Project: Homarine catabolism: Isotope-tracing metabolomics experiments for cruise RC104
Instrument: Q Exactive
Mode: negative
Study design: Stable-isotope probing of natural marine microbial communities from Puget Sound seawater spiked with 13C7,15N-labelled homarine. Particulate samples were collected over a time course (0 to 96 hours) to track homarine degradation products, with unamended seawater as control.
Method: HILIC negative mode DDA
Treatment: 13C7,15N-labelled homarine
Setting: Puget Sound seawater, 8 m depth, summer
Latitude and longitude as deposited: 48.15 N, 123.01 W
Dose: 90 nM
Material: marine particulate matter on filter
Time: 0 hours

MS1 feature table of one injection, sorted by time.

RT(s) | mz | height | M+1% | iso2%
1290 | 189.0409 | 1.5e4 | - | -
1290 | 61.0042 | 1.4e4 | - | -
1290 | 180.0405 | 1.4e4 | - | -
1290 | 102.0182 | 1.4e4 | - | -
1290 | 124.0140 | 1.3e4 | - | -
1290 | 158.0543 | 1.2e4 | - | -
1291 | 171.1381 | 1.8e4 | - | -
1291 | 215.0820 | 1.8e4 | - | -
1291 | 83.0318 | 1.7e4 | - | -
1291 | 256.2360 | 1.5e4 | - | -
1293 | 167.0452 | 1.3e4 | - | -
1293 | 185.0460 | 1.2e4 | - | -
1294 | 61.1149 | 8.4e4 | - | -
1294 | 121.0282 | 3.0e4 | - | -
1294 | 262.9117 | 1.8e4 | - | -
1294 | 212.1239 | 1.4e4 | - | -
1295 | 208.9492 | 3.7e4 | - | -
1295 | 132.0385 | 1.2e4 | - | -
1296 | 253.9021 | 1.7e4 | - | -
1297 | 194.0563 | 1.3e4 | - | -
1299 | 148.0617 | 1.6e4 | - | -
1300 | 212.0177 | 3.4e4 | - | -
1302 | 305.8962 | 1.2e4 | - | -
1302 | 107.0602 | 1.2e4 | - | -
1302 | 96.0316 | 1.1e4 | - | -
1303 | 88.0027 | 1.8e4 | - | -
1303 | 326.8752 | 1.6e4 | - | -
1303 | 121.0031 | 1.5e4 | - | -
1303 | 226.0727 | 1.4e4 | - | -
1303 | 124.0392 | 1.3e4 | - | -
1304 | 92.9743 | 1.9e4 | - | -
1304 | 61.1154 | 1.8e4 | - | -
1304 | 178.0724 | 1.4e4 | - | -
1304 | 199.0730 | 1.4e4 | - | -
1306 | 106.0478 | 1.8e4 | - | -
1306 | 112.0027 | 1.6e4 | - | -
1306 | 122.0540 | 1.3e4 | - | -
1306 | 211.2790 | 3.8e4 | - | -
1306 | 270.0654 | 1.8e4 | - | -
1306 | 212.1229 | 1.7e4 | - | -
1306 | 250.9218 | 1.5e4 | - | -
1306 | 98.9477 | 1.4e4 | - | -
1306 | 227.0573 | 1.3e4 | - | -
1306 | 220.0835 | 1.3e4 | - | -
1308 | 61.0256 | 2.3e4 | - | -
1308 | 229.9151 | 1.1e4 | - | -
1309 | 135.0382 | 2.4e4 | - | -
1309 | 180.0405 | 1.9e4 | - | -
1309 | 157.0105 | 1.7e4 | - | -
1309 | 185.0460 | 1.7e4 | - | -
1309 | 241.0838 | 1.3e4 | - | -
1310 | 61.0361 | 3.6e4 | - | -
1310 | 121.0282 | 3.3e4 | - | -
1310 | 152.0819 | 1.4e4 | - | -
1310 | 222.9142 | 1.4e4 | - | -
1310 | 211.7864 | 1.2e4 | - | -
1312 | 123.0300 | 2.1e4 | - | -
1312 | 220.9158 | 1.9e4 | - | -
1312 | 169.0510 | 1.8e4 | - | -
1312 | 109.0030 | 1.8e4 | - | -
1312 | 139.0613 | 1.7e4 | - | -
1312 | 158.0543 | 1.6e4 | - | -
1312 | 189.0410 | 1.2e4 | - | -
1312 | 126.0660 | 1.2e4 | - | -
1312 | 119.0431 | 1.2e4 | - | -
1313 | 146.0461 | 1.5e4 | - | -
1313 | 229.0839 | 1.5e4 | - | -
1313 | 273.9249 | 1.5e4 | - | -
1313 | 211.0730 | 1.4e4 | - | -
1313 | 171.1381 | 1.1e4 | - | -
1313 | 264.9107 | 1.1e4 | - | -
1315 | 93.0274 | 1.8e4 | - | -
1315 | 188.0931 | 1.4e4 | - | -
1315 | 194.9693 | 1.3e4 | - | -
1315 | 274.9217 | 1.1e4 | - | -
1316 | 267.9020 | 1.7e4 | - | -
1316 | 192.9627 | 1.6e4 | - | -
1317 | 96.0315 | 1.7e4 | - | -
1317 | 157.0106 | 1.4e4 | - | -
1317 | 172.0700 | 1.1e4 | - | -
1318 | 274.9445 | 1.4e4 | - | -
1318 | 256.2360 | 1.4e4 | - | -
1318 | 76.9967 | 1.1e4 | - | -
1320 | 173.9767 | 2.6e4 | - | -
1320 | 61.0264 | 1.6e4 | - | -
1320 | 123.9008 | 1.3e4 | - | -
1321 | 80.0241 | 1.4e4 | - | -
1322 | 212.0169 | 3.7e4 | - | -
1322 | 61.1153 | 2.7e4 | - | -
1322 | 166.9514 | 1.7e4 | - | -
1322 | 168.9601 | 1.5e4 | - | -
1322 | 105.9346 | 1.2e4 | - | -
1322 | 311.3979 | 1.1e4 | - | -
1324 | 211.9113 | 4.2e4 | - | -
1324 | 158.9553 | 2.3e4 | - | -
1324 | 254.9126 | 1.9e4 | - | -
1324 | 164.0568 | 1.8e4 | - | -
1324 | 246.0994 | 1.7e4 | - | -
1324 | 271.9004 | 1.6e4 | - | -
1324 | 61.0258 | 1.5e4 | - | -
1324 | 185.0460 | 1.2e4 | - | -
1325 | 143.0451 | 2.1e4 | - | -
1325 | 157.0105 | 1.9e4 | - | -
1325 | 145.0396 | 1.4e4 | - | -
1325 | 131.0432 | 1.3e4 | - | -
1325 | 126.0377 | 1.3e4 | - | -
1325 | 163.0696 | 1.2e4 | - | -
1325 | 230.9540 | 1.2e4 | - | -
1326 | 229.0840 | 1.8e4 | - | -
1326 | 119.0475 | 1.4e4 | - | -
1326 | 83.0318 | 1.4e4 | - | -
1326 | 273.9249 | 1.3e4 | - | -
1328 | 211.2789 | 4.1e4 | - | -
1328 | 156.9385 | 1.8e4 | - | -
1328 | 290.9220 | 1.4e4 | - | -
1328 | 211.0730 | 1.4e4 | - | -
1328 | 122.9664 | 1.2e4 | - | -
1329 | 212.0175 | 3.2e4 | - | -
1329 | 92.0128 | 1.9e4 | - | -
1329 | 137.0708 | 1.6e4 | - | -
1329 | 126.0661 | 1.4e4 | - | -
1329 | 122.0541 | 1.4e4 | - | -
1329 | 195.9467 | 1.3e4 | - | -
1330 | 298.9031 | 1.5e4 | - | -
1331 | 220.0834 | 1.7e4 | - | -
1331 | 211.0617 | 1.3e4 | - | -
1333 | 135.0664 | 3.4e4 | - | -
1333 | 212.1322 | 3.2e4 | - | -
1333 | 316.9011 | 1.8e4 | - | -
1333 | 108.0320 | 1.3e4 | - | -
1334 | 225.0887 | 2.0e4 | - | -
1334 | 69.0162 | 1.5e4 | - | -
1334 | 157.0106 | 1.4e4 | - | -
1335 | 188.0932 | 1.5e4 | - | -
1335 | 123.9008 | 1.4e4 | - | -
1335 | 314.8806 | 1.3e4 | - | -
1335 | 76.9967 | 1.3e4 | - | -
1337 | 109.0030 | 2.0e4 | - | -
1337 | 116.9583 | 1.8e4 | - | -
1337 | 228.0694 | 1.7e4 | - | -
1337 | 206.1623 | 1.7e4 | - | -
1337 | 269.9015 | 1.2e4 | - | -
1337 | 170.0560 | 1.1e4 | - | -
1338 | 245.9135 | 2.6e4 | - | -
1338 | 227.0573 | 1.9e4 | - | -
1338 | 100.9979 | 1.6e4 | - | -
1338 | 232.9237 | 1.5e4 | - | -
1338 | 212.0268 | 1.4e4 | - | -
1338 | 92.9742 | 1.4e4 | - | -
1338 | 356.8938 | 1.4e4 | - | -
1338 | 232.9643 | 1.3e4 | - | -
1338 | 93.0193 | 1.2e4 | - | -
1338 | 253.9022 | 1.1e4 | - | -
1339 | 137.0538 | 2.9e4 | - | -
1339 | 151.0695 | 1.8e4 | - | -
1339 | 107.0601 | 1.7e4 | - | -
1339 | 134.0541 | 1.4e4 | - | -
1340 | 198.0778 | 5.5e4 | - | -
1340 | 226.0728 | 1.7e4 | - | -
1340 | 199.0730 | 1.7e4 | - | -
1340 | 110.0364 | 1.4e4 | - | -
1342 | 157.0103 | 1.9e4 | - | -
1342 | 262.9012 | 1.8e4 | - | -
1342 | 212.9273 | 1.4e4 | - | -
1342 | 167.0452 | 1.3e4 | - | -
1342 | 103.0288 | 1.3e4 | - | -
1342 | 144.0191 | 1.2e4 | - | -
1343 | 158.0543 | 1.5e4 | - | -
1343 | 108.0270 | 1.4e4 | - | -
1343 | 122.0428 | 1.2e4 | - | -
1344 | 118.0077 | 3.4e4 | - | -
1344 | 230.0679 | 1.6e4 | - | -
1344 | 250.9218 | 1.6e4 | - | -
1344 | 280.9052 | 1.3e4 | - | -
1346 | 157.0102 | 1.7e4 | - | -
1346 | 123.0663 | 1.7e4 | - | -
1346 | 220.9440 | 1.7e4 | - | -
1346 | 203.9282 | 1.6e4 | - | -
1346 | 194.0563 | 1.5e4 | - | -
1346 | 155.0353 | 1.4e4 | - | -
1346 | 93.0000 | 1.2e4 | - | -
1346 | 149.0822 | 1.1e4 | - | -
1346 | 149.0709 | 1.1e4 | - | -
1347 | 163.0503 | 2.1e4 | - | -
1347 | 114.9850 | 1.9e4 | - | -
1347 | 246.0993 | 1.5e4 | - | -
1347 | 178.0725 | 1.5e4 | - | -
1347 | 186.0664 | 1.4e4 | - | -
1347 | 143.0701 | 1.3e4 | - | -
1347 | 61.0200 | 1.2e4 | - | -
1348 | 264.9103 | 1.7e4 | - | -
1349 | 274.9089 | 2.3e4 | - | -
1349 | 119.0431 | 1.5e4 | - | -
1351 | 195.9468 | 1.7e4 | - | -
1352 | 154.0248 | 1.5e4 | - | -
1352 | 123.9008 | 1.2e4 | - | -
1353 | 61.0030 | 1.5e4 | - | -
1353 | 300.9237 | 1.2e4 | - | -
1353 | 123.6601 | 1.2e4 | - | -
1355 | 215.9930 | 1.4e4 | - | -
